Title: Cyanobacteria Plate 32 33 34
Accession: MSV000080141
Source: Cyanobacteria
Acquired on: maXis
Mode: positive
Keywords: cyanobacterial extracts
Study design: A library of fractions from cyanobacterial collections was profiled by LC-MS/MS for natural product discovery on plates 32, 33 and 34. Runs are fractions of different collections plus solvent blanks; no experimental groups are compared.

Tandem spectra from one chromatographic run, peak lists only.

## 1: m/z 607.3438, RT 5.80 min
m/z 607.344 1000; 361.235 65; 362.242 56; 315.188 53; 317.199 49; 521.263 49; 367.209 48

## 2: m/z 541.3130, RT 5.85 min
m/z 541.314 1000; 281.152 200; 538.350 55; 539.325 48; 282.154 40; 269.116 38; 251.167 36; 149.061 36; 283.151 32; 377.175 30; 525.239 22; 135.082 21; 172.086 20; 271.036 20

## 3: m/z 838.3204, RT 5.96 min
m/z 838.321 1000; 776.320 452; 778.319 446; 777.320 225; 779.317 156; 744.295 128; 746.294 113; 780.319 96; 209.131 93; 420.255 79; 723.247 70; 452.146 68; 747.294 67; 748.305 67

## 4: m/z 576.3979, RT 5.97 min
m/z 576.398 1000; 361.237 49; 517.199 33; 392.207 30; 149.027 29; 281.185 27; 573.394 25; 362.239 25; 349.243 23

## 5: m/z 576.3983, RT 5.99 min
m/z 576.400 1000; 281.181 40; 361.236 40; 250.140 36; 573.430 33; 318.207 32; 248.165 29; 149.020 29; 194.106 27

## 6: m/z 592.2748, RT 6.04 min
m/z 592.275 1000; 361.233 654; 335.125 228; 279.163 198; 135.082 194; 589.372 178; 590.309 97; 362.243 85; 155.072 82; 207.101 82

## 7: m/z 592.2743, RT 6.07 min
m/z 592.274 1000; 335.126 626; 361.238 269; 588.770 164; 341.102 157; 571.306 141; 362.231 135; 336.134 127; 135.080 125; 143.086 106

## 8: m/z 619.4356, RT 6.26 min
m/z 540.005 1000; 619.436 732; 558.014 673; 289.942 464; 269.118 410; 475.993 394; 413.978 389; 351.955 373; 389.177 346; 477.987 346; 393.975 273; 617.370 268; 617.442 260; 482.241 255

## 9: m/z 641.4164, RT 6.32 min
m/z 641.412 1000; 333.203 887; 275.199 447; 639.389 358; 293.211 323; 351.212 283; 109.104 268; 550.359 257; 149.093 255; 135.080 237; 241.122 200; 361.231 195; 191.145 192; 294.212 192

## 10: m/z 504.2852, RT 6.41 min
m/z 504.286 1000; 275.200 55; 501.263 43; 135.080 37; 133.105 36; 261.184 34; 468.318 31; 147.116 25; 203.139 25; 159.085 24; 441.316 24

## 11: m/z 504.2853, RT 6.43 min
m/z 504.284 1000; 452.276 30; 135.081 25; 265.176 25; 117.071 17; 469.311 14; 215.064 13; 468.300 13; 177.085 12; 149.094 11; 145.096 11

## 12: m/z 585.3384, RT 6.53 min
m/z 585.337 1000; 135.080 167; 569.285 77; 570.289 58; 275.196 54; 309.199 54; 200.153 54; 291.160 52; 583.325 50; 341.259 40; 247.130 37; 145.069 36; 289.201 34
